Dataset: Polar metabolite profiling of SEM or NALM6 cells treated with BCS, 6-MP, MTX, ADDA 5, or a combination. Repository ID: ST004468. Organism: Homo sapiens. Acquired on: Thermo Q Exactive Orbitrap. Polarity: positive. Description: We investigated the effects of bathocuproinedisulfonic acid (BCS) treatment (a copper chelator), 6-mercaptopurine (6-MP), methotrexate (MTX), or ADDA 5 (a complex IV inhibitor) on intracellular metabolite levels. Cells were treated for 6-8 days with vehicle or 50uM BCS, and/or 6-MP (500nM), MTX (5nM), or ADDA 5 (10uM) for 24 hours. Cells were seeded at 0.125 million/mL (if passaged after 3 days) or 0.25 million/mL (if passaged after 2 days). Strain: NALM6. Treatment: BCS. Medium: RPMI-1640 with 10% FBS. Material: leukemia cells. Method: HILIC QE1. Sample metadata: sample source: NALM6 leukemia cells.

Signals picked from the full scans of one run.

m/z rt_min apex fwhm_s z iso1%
425.010 1.90 5.9e5 8 - -
732.584 1.90 5.8e5 17 - -
81.506 1.90 5.7e5 16 - -
760.511 1.90 5.7e5 13 - -
740.556 1.90 5.7e5 24 - -
730.572 1.90 5.7e5 13 - -
87.063 1.90 5.6e5 17 - -
866.038 1.90 5.5e5 6 - -
465.343 1.90 5.5e5 8 - -
90.064 1.90 5.4e5 16 - -
90.177 1.90 5.3e5 17 - -
676.301 1.90 5.2e5 11 - -
824.613 1.90 5.1e5 17 - -
87.175 1.90 5.0e5 16 - -
732.338 1.90 5.0e5 11 - -
256.850 1.90 4.9e5 11 - -
87.509 1.90 4.9e5 19 - -
445.176 1.90 4.6e5 45 - -
223.063 1.90 4.6e5 10 - -
738.505 1.90 4.5e5 9 - -
85.394 1.90 4.3e5 19 - -
85.174 1.90 4.3e5 14 - -
87.061 1.90 4.1e5 13 - -
89.952 1.90 4.0e5 11 - -
90.176 1.90 3.6e5 10 - -
88.289 1.90 3.5e5 6 - -
84.732 1.90 3.1e5 9 - -
84.730 1.90 3.1e5 9 - -
672.270 1.90 3.1e5 10 - -
79.841 1.90 2.9e5 8 - -
81.617 1.90 2.9e5 9 - -
87.287 1.90 2.8e5 6 - -
85.173 1.90 2.7e5 8 - -
89.618 1.90 2.5e5 6 - -
804.552 1.92 9.1e5 17 1 55
81.393 1.92 8.4e5 14 - -
742.535 1.92 8.4e5 21 1 50
406.999 1.92 8.2e5 8 - -
453.368 1.92 7.6e5 11 - -
502.039 1.92 7.6e5 14 - -
821.622 1.92 7.4e5 14 - -
78.174 1.92 7.2e5 14 - -
704.521 1.92 7.2e5 16 1 43
778.572 1.92 7.0e5 19 1 39
299.161 1.92 6.5e5 9 - -
466.091 1.92 6.5e5 9 - -
81.618 1.92 6.0e5 14 - -
84.283 1.92 5.9e5 17 - -
293.174 1.92 5.9e5 10 - -
822.597 1.92 5.8e5 13 1 56
882.599 1.92 5.7e5 14 1 46
650.437 1.92 5.6e5 11 - -
738.541 1.92 5.6e5 17 - -
267.195 1.92 5.4e5 13 - -
412.389 1.92 4.7e5 19 - -
378.968 1.92 4.7e5 8 - -
297.242 1.92 4.6e5 8 - -
436.341 1.92 4.4e5 14 - -
501.114 1.92 4.3e5 8 - -
536.503 1.92 4.1e5 10 - -
728.520 1.92 4.0e5 8 - -
438.971 1.92 4.0e5 8 - -
81.504 1.92 3.7e5 9 - -
85.398 1.92 3.7e5 13 - -
861.615 1.92 3.5e5 13 - -
731.604 1.92 3.4e5 10 - -
85.393 1.92 3.2e5 13 - -
864.645 1.92 3.1e5 13 - -
717.590 1.92 3.0e5 11 - -
723.513 1.92 3.0e5 13 - -
82.955 1.92 3.0e5 6 - -
820.582 1.92 2.6e5 11 - -
221.117 1.95 7.0e5 10 - -
269.210 1.95 6.7e5 11 - -
680.521 1.95 5.8e5 14 1 50
295.190 1.95 5.7e5 11 - -
450.306 1.95 5.2e5 9 - -
549.977 1.95 4.8e5 8 - -
393.258 1.95 4.8e5 11 - -
354.336 1.95 4.6e5 19 - -
78.173 1.95 4.5e5 13 - -
340.247 1.95 4.1e5 6 - -
819.640 1.95 3.0e5 9 - -
78.286 1.95 2.8e5 6 - -
775.638 1.95 2.6e5 14 - -
312.325 1.98 8.2e5 13 - -
272.221 1.98 8.1e5 13 - -
468.974 1.98 7.9e5 16 - -
254.211 1.98 7.7e5 13 - -
255.158 1.98 7.5e5 10 - -
336.325 1.98 7.3e5 24 - -
526.292 1.98 7.0e5 10 - -
387.192 1.98 5.9e5 10 - -
251.200 1.98 5.2e5 10 - -
253.179 1.98 5.1e5 6 - -
401.340 1.98 5.1e5 13 - -
255.195 1.98 5.0e5 10 - -
445.245 1.98 4.9e5 6 - -
278.094 1.98 4.7e5 8 - -
193.122 1.98 4.4e5 16 - -
524.334 1.98 4.0e5 10 - -
410.373 1.98 3.6e5 8 - -
344.206 1.98 3.4e5 8 - -
136.112 1.98 2.8e5 42 - -
409.280 1.98 2.7e5 8 - -
464.282 1.98 2.6e5 8 - -
277.200 2.00 8.6e5 10 - -
532.083 2.00 8.3e5 10 - -
294.227 2.00 6.9e5 8 - -
291.252 2.00 6.5e5 8 - -
368.263 2.00 6.5e5 6 - -
354.248 2.00 5.2e5 10 - -
343.187 2.00 4.9e5 8 - -
528.307 2.00 4.7e5 10 - -
105.033 2.00 4.6e5 13 - -
331.001 2.00 4.5e5 8 - -
367.268 2.00 4.1e5 8 - -
283.189 2.00 4.0e5 10 - -
473.082 2.00 4.0e5 10 - -
300.216 2.00 3.9e5 21 - -
530.323 2.00 3.9e5 8 - -
785.650 2.00 3.7e5 13 - -
285.205 2.00 3.6e5 10 - -
343.153 2.00 3.3e5 6 - -
354.227 2.00 3.0e5 13 - -
370.046 2.03 9.0e5 8 - -
332.069 2.03 7.5e5 10 - -
384.295 2.03 7.0e5 8 - -
572.334 2.03 6.8e5 11 - -
401.108 2.03 6.4e5 8 - -
570.355 2.03 5.4e5 11 - -
568.338 2.03 5.2e5 11 - -
324.237 2.03 5.0e5 6 - -
237.184 2.03 4.9e5 13 - -
213.148 2.03 4.9e5 8 - -
240.195 2.03 4.1e5 10 - -
286.201 2.03 3.7e5 8 - -
123.116 2.03 3.4e5 10 - -
241.179 2.03 3.4e5 6 - -
374.362 2.03 3.2e5 19 - -
546.355 2.06 8.8e5 13 - -
279.179 2.06 8.5e5 8 - -
378.074 2.06 8.3e5 14 - -
227.164 2.06 7.9e5 11 - -
219.187 2.06 7.8e5 11 - -
181.158 2.06 7.8e5 13 - -
373.061 2.06 7.4e5 14 - -
310.221 2.06 6.9e5 8 - -
326.253 2.06 6.8e5 6 - -
195.137 2.06 6.6e5 13 - -
378.987 2.06 5.9e5 8 - -
203.062 2.06 5.1e5 113 - -
288.253 2.06 4.8e5 6 - -
276.195 2.06 4.8e5 37 - -
101.059 2.06 4.7e5 10 - -
279.158 2.06 4.4e5 49 - -
482.323 2.06 4.0e5 11 - -
428.384 2.06 3.7e5 67 - -
314.195 2.06 3.6e5 6 - -
119.085 2.06 3.5e5 19 - -
115.075 2.06 3.5e5 17 - -
517.120 2.08 7.6e5 11 - -
193.158 2.08 7.5e5 17 - -
461.206 2.08 7.1e5 42 - -
123.080 2.08 6.6e5 16 - -
211.169 2.08 6.2e5 21 - -
181.122 2.08 5.0e5 16 - -
175.148 2.08 4.6e5 22 - -
249.169 2.08 4.1e5 6 - -
608.384 2.08 3.9e5 8 - -
510.354 2.08 3.8e5 10 - -
234.148 2.08 3.7e5 89 - -
223.132 2.08 3.3e5 11 - -
191.142 2.08 3.2e5 11 - -
167.106 2.11 6.5e5 11 - -
564.358 2.11 6.4e5 10 - -
362.758 2.11 5.7e5 11 - -
273.253 2.11 5.4e5 10 - -
211.132 2.11 4.6e5 8 - -
121.101 2.11 4.5e5 10 - -
153.091 2.11 4.4e5 14 - -
207.159 2.11 4.2e5 6 - -
288.216 2.11 4.0e5 10 - -
112.075 2.11 4.0e5 78 - -
604.353 2.11 3.9e5 6 - -
328.109 2.14 7.6e5 97 - -
184.169 2.14 7.0e5 13 - -
392.028 2.14 5.4e5 8 - -
395.995 2.14 5.3e5 16 - -
427.095 2.14 5.3e5 10 - -
294.115 2.14 5.3e5 146 - -
403.070 2.14 4.7e5 8 - -
560.326 2.14 4.6e5 6 - -
288.289 2.14 4.4e5 27 - -
178.122 2.14 4.3e5 65 - -
515.068 2.14 4.3e5 6 - -
179.106 2.14 4.0e5 13 - -
413.021 2.14 3.9e5 8 - -
200.164 2.14 3.5e5 54 - -
461.357 2.14 3.1e5 14 - -
